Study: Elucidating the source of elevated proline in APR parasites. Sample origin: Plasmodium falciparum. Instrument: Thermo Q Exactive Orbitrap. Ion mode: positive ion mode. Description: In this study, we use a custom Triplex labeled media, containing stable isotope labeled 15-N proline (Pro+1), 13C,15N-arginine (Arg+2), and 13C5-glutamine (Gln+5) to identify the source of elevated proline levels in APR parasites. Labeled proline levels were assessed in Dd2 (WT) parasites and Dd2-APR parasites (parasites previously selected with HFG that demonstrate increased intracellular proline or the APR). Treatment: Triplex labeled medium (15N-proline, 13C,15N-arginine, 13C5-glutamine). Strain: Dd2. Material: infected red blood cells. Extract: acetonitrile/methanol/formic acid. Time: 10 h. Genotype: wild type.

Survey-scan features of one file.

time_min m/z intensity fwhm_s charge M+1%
3.08 728.135 4.5e5 13 1 53
3.08 664.162 4.0e5 18 - -
3.08 636.165 3.4e5 14 1 58
3.08 77.038 2.4e5 4 - -
3.08 74.237 1.6e5 2 - -
3.08 111.020 1.6e5 2 - -
3.08 718.134 1.5e5 10 - -
3.08 732.127 1.4e5 6 - -
3.09 74.125 2.0e5 3 - -
3.09 625.229 1.5e5 9 - -
3.09 74.685 1.3e5 1 - -
3.09 694.168 1.2e5 3 - -
3.09 689.115 1.2e5 2 - -
3.09 647.158 3.7e5 17 - -
3.09 712.137 1.7e5 12 - -
3.10 123.080 1.9e5 1 - -
3.10 639.246 1.8e5 8 - -
3.10 158.030 1.3e5 3 - -
3.11 672.128 2.0e5 8 1 52
3.11 616.581 4.3e5 2 - -
3.11 703.139 4.2e5 20 - -
3.11 645.257 1.3e5 11 - -
3.12 713.145 2.3e5 13 - -
3.12 633.203 1.5e5 21 - -
3.12 644.245 1.3e5 1 - -
3.12 635.182 1.3e5 2 - -
3.12 677.169 5.4e5 15 - -
3.12 716.133 5.0e5 15 1 63
3.12 74.574 3.4e5 6 - -
3.12 616.015 3.1e5 7 3 63
3.12 70.240 2.8e5 3 - -
3.12 617.222 1.6e5 4 - -
3.12 74.237 1.6e5 7 - -
3.12 74.685 1.3e5 3 - -
3.13 627.246 4.5e5 18 - -
3.13 683.134 3.4e5 21 - -
3.13 698.119 2.2e5 15 - -
3.13 680.154 1.6e5 11 - -
3.13 220.118 1.2e5 3 - -
3.13 111.020 1.1e5 2 - -
3.13 613.262 1.7e5 16 - -
3.14 719.137 1.1e5 5 - -
3.15 671.148 4.3e5 15 - -
3.15 154.042 4.1e5 8 - -
3.15 697.211 2.5e5 1 - -
3.15 72.460 4.5e5 2 - -
3.15 583.256 4.4e5 14 - -
3.15 699.128 1.7e5 9 - -
3.15 77.038 2.1e5 2 - -
3.15 617.127 1.8e5 6 - -
3.15 609.235 1.1e5 5 - -
3.16 608.826 1.5e5 3 - -
3.16 616.575 3.9e5 5 - -
3.16 70.240 2.9e5 3 - -
3.16 643.242 2.8e5 14 - -
3.16 557.159 1.7e5 2 - -
3.16 72.682 1.4e5 6 - -
3.16 70.128 1.2e5 3 - -
3.16 74.685 1.2e5 2 - -
3.17 629.169 2.4e5 11 - -
3.17 616.028 1.8e5 2 - -
3.18 72.460 4.0e5 5 - -
3.18 74.125 2.4e5 5 - -
3.18 687.174 5.7e5 14 - -
3.18 664.137 1.8e5 12 - -
3.18 176.106 1.3e5 2 - -
3.19 77.038 2.0e5 3 - -
3.19 616.260 1.1e5 3 - -
3.19 630.177 5.5e5 21 - -
3.20 688.177 2.5e5 10 - -
3.20 688.113 2.1e5 13 1 47
3.20 200.973 1.2e5 59 - -
3.20 158.154 1.3e5 6 - -
3.21 683.178 1.3e5 8 - -
3.21 686.179 6.5e5 14 - -
3.21 665.145 4.5e5 17 - -
3.21 675.138 3.9e5 8 - -
3.21 70.240 3.1e5 3 - -
3.21 74.125 3.1e5 11 - -
3.21 77.038 2.2e5 3 - -
3.21 584.260 1.7e5 14 - -
3.21 70.128 1.5e5 8 - -
3.21 74.013 1.3e5 14 - -
3.22 686.115 2.5e5 13 - -
3.22 615.775 2.6e5 3 - -
3.23 212.165 2.3e5 17 1 21
3.23 701.102 1.2e5 11 - -
3.23 687.120 1.1e5 6 - -
3.23 705.138 1.7e5 9 - -
3.24 70.240 2.6e5 5 - -
3.24 616.020 1.6e5 2 - -
3.24 420.192 1.6e5 13 - -
3.24 650.137 6.2e5 14 - -
3.24 419.184 1.9e5 13 - -
3.24 690.133 1.3e5 10 1 42
3.25 655.133 1.5e5 5 - -
3.26 682.127 4.8e5 20 - -
3.26 72.460 2.0e5 5 - -
3.27 77.038 2.4e5 3 - -
3.27 223.989 2.6e5 71 - -
3.27 616.580 1.7e5 2 - -
3.28 616.136 1.9e5 4 - -
3.29 355.064 2.0e5 11 - -
3.31 347.124 4.7e5 10 1 20
3.31 198.076 1.4e5 11 - -
3.31 301.119 1.1e5 21 - -
3.31 615.775 1.3e5 2 - -
3.31 152.071 1.7e5 14 - -
3.32 170.097 1.6e5 152 - -
3.35 172.957 1.1e5 2 - -
3.35 98.060 1.4e5 47 - -
3.39 77.038 2.2e5 3 - -
3.41 77.038 2.0e5 1 - -
3.42 114.092 5.4e5 13 1 7
3.42 675.199 1.8e5 22 - -
3.43 77.038 2.1e5 2 - -
3.45 673.698 4.3e5 24 - -
3.46 80.049 1.1e5 13 - -
3.46 674.699 2.9e5 24 1 24
3.48 77.038 2.1e5 2 - -
3.51 77.038 2.2e5 6 - -
3.51 647.196 5.0e5 25 2 79
3.51 674.200 3.8e5 24 - -
3.53 244.191 1.1e5 49 - -
3.53 637.306 1.7e5 3 1 38
3.60 226.180 4.5e5 60 1 17
3.60 124.040 3.9e5 10 - -
3.61 77.038 2.1e5 3 - -
3.62 125.084 1.2e5 10 - -
3.63 110.020 5.6e5 2 - -
3.63 111.020 4.4e5 1 - -
3.63 146.980 3.9e5 1 - -
3.63 184.986 3.4e5 2 - -
3.63 112.018 1.4e5 1 - -
3.63 186.981 1.2e5 3 - -
3.63 141.984 1.2e5 2 - -
3.63 399.251 2.6e5 64 - -
3.66 170.081 1.5e5 14 - -
3.71 185.129 4.3e5 13 - -
3.71 172.957 2.2e5 1 - -
3.71 77.038 2.2e5 3 - -
3.71 110.020 1.1e5 1 - -
3.76 89.060 2.0e5 20 - -
3.76 731.181 2.3e5 12 1 47
3.79 139.988 2.9e5 16 - -
3.80 679.181 4.0e5 12 - -
3.80 77.038 2.4e5 6 - -
3.80 714.155 1.5e5 15 - -
3.82 640.188 1.3e5 24 2 84
3.82 173.078 1.1e5 13 - -
3.83 151.097 6.4e5 16 - -
3.83 228.196 5.1e5 60 - -
3.84 630.156 1.4e5 10 - -
3.89 653.143 3.4e5 1 - -
3.92 699.168 1.6e5 7 - -
3.92 653.143 2.6e5 2 - -
3.92 100.049 1.2e5 4 - -
3.94 717.202 4.6e5 8 - -
3.94 715.162 1.3e5 10 - -
3.95 700.174 2.1e5 8 - -
3.95 662.204 1.6e5 8 - -
3.96 718.205 1.9e5 9 - -
3.96 719.200 1.6e5 9 1 43
3.97 680.192 1.6e5 9 1 47
3.97 673.283 1.5e5 6 - -
3.99 673.157 1.2e5 9 - -
4.02 214.180 1.5e5 16 - -
4.02 634.151 3.1e5 10 1 49
4.02 671.157 2.9e5 9 1 49
4.02 657.134 2.2e5 10 - -
4.03 125.090 5.2e5 58 - -
4.04 444.057 5.6e5 60 - -
4.04 669.117 1.4e5 7 - -
4.04 659.183 1.2e5 9 - -
4.04 700.139 4.4e5 8 1 45
4.04 646.151 2.9e5 8 1 41
4.04 717.165 2.9e5 9 1 46
4.04 670.126 1.9e5 9 1 30
4.04 633.144 1.1e5 10 - -
4.05 680.155 1.4e5 9 - -
4.05 287.044 1.9e5 60 - -
4.06 214.101 1.4e5 6 - -
4.06 174.954 1.2e5 2 - -
4.06 100.049 1.2e5 8 - -
4.08 214.058 1.7e5 12 - -
4.09 393.051 2.2e5 57 - -
4.09 653.145 1.5e5 1 - -
4.10 503.052 1.2e5 49 - -
4.11 214.101 1.7e5 5 - -
4.11 214.054 1.5e5 3 - -
4.13 174.954 1.4e5 3 - -
4.13 391.054 2.2e5 39 - -
4.14 648.167 5.1e5 6 1 40
4.14 336.053 5.1e5 62 - -
4.14 497.060 2.4e5 59 - -
4.14 214.010 2.0e5 4 - -
4.14 715.065 1.3e5 49 - -
4.15 342.045 3.2e5 60 - -
4.15 499.058 3.0e5 55 - -
4.15 285.047 2.9e5 54 - -
